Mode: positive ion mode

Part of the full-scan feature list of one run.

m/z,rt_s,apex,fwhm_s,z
562.365,968,7.1e1,5,2
489.357,968,4.6e1,8,-
336.328,969,1.8e2,5,1
557.410,969,9.3e1,7,2
707.466,969,4.3e1,10,-
625.345,969,4.3e1,6,-
653.302,969,1.0e2,6,-
560.393,969,5.6e1,8,-
572.453,969,4.4e1,5,-
815.528,969,4.0e1,4,-
409.384,970,1.2e2,13,-
559.883,970,9.8e1,8,2
633.422,970,4.5e1,7,-
748.443,970,4.5e1,6,-
142.097,970,4.5e1,18,-
613.471,970,4.5e1,5,-
315.195,970,4.1e1,5,-
551.297,970,7.5e1,6,-
549.298,970,6.2e1,6,-
111.019,970,6.0e1,7,-
317.213,970,5.9e1,6,-
451.287,970,5.6e1,7,-
613.490,970,4.5e1,5,-
683.445,970,4.2e1,5,-
467.275,970,3.9e1,5,-
570.510,971,1.9e2,10,1
535.394,971,9.6e1,7,2
600.415,971,9.4e1,4,-
425.380,971,8.2e1,5,1
410.383,971,6.0e1,9,-
585.428,971,5.6e1,6,-
602.428,971,4.8e1,5,-
383.254,971,4.5e1,6,-
726.511,971,1.2e2,5,-
603.406,971,4.6e1,4,-
407.368,971,4.1e1,5,-
537.872,972,1.2e2,6,2
102.129,972,9.0e1,71,-
540.355,972,6.3e1,5,2
1057.729,972,6.3e1,6,1
655.301,972,4.5e1,5,-
367.334,973,1.0e2,6,-
518.338,973,6.6e1,4,2
1008.745,973,6.2e1,6,-
695.386,973,2.0e2,4,1
515.861,973,1.2e2,5,2
1013.710,973,9.1e1,6,1
367.339,973,8.6e1,5,-
583.436,973,7.4e1,3,-
513.383,974,1.1e2,5,2
727.519,974,6.2e1,3,-
368.343,974,4.0e1,5,-
505.359,974,4.0e1,4,-
716.574,974,1.5e2,3,1
554.519,974,8.1e1,4,1
970.683,974,5.9e1,6,-
493.846,975,1.1e2,3,1
491.372,975,1.1e2,5,2
964.727,975,1.0e2,4,1
969.679,976,1.0e2,7,-
707.297,976,9.1e1,9,-
920.700,976,8.8e1,8,-
661.274,976,6.2e1,7,-
985.652,976,4.8e1,6,1
611.378,976,1.5e2,5,-
920.688,976,8.4e1,4,-
257.129,976,7.3e1,10,1
1251.546,976,6.7e1,6,1
328.144,976,5.0e1,3,-
1229.578,977,1.9e2,7,-
1235.567,977,1.9e2,5,1
675.300,977,1.4e2,8,-
704.291,977,4.7e1,9,-
925.657,977,1.2e2,5,-
1279.571,977,9.5e1,6,1
613.962,977,8.4e1,5,-
612.958,977,7.5e1,4,-
739.277,977,4.6e1,8,-
644.281,977,4.5e1,7,-
613.259,978,1.9e2,5,2
612.554,978,1.7e2,6,-
610.886,978,1.5e2,7,-
659.292,978,1.2e2,5,-
595.264,978,1.1e2,9,-
677.275,978,8.6e1,8,-
744.299,978,8.4e1,7,1
389.138,978,7.8e1,8,1
749.187,978,7.4e1,5,-
626.294,978,7.1e1,6,-
627.294,978,6.6e1,9,1
692.300,978,6.5e1,6,-
926.647,978,6.0e1,4,1
718.292,978,5.7e1,7,-
723.297,978,5.5e1,8,-
662.305,978,1.4e2,5,1
679.304,978,1.4e2,6,-
728.301,978,1.3e2,5,-
1246.579,978,1.3e2,6,1
1261.569,978,1.3e2,6,1
682.330,978,1.2e2,5,-
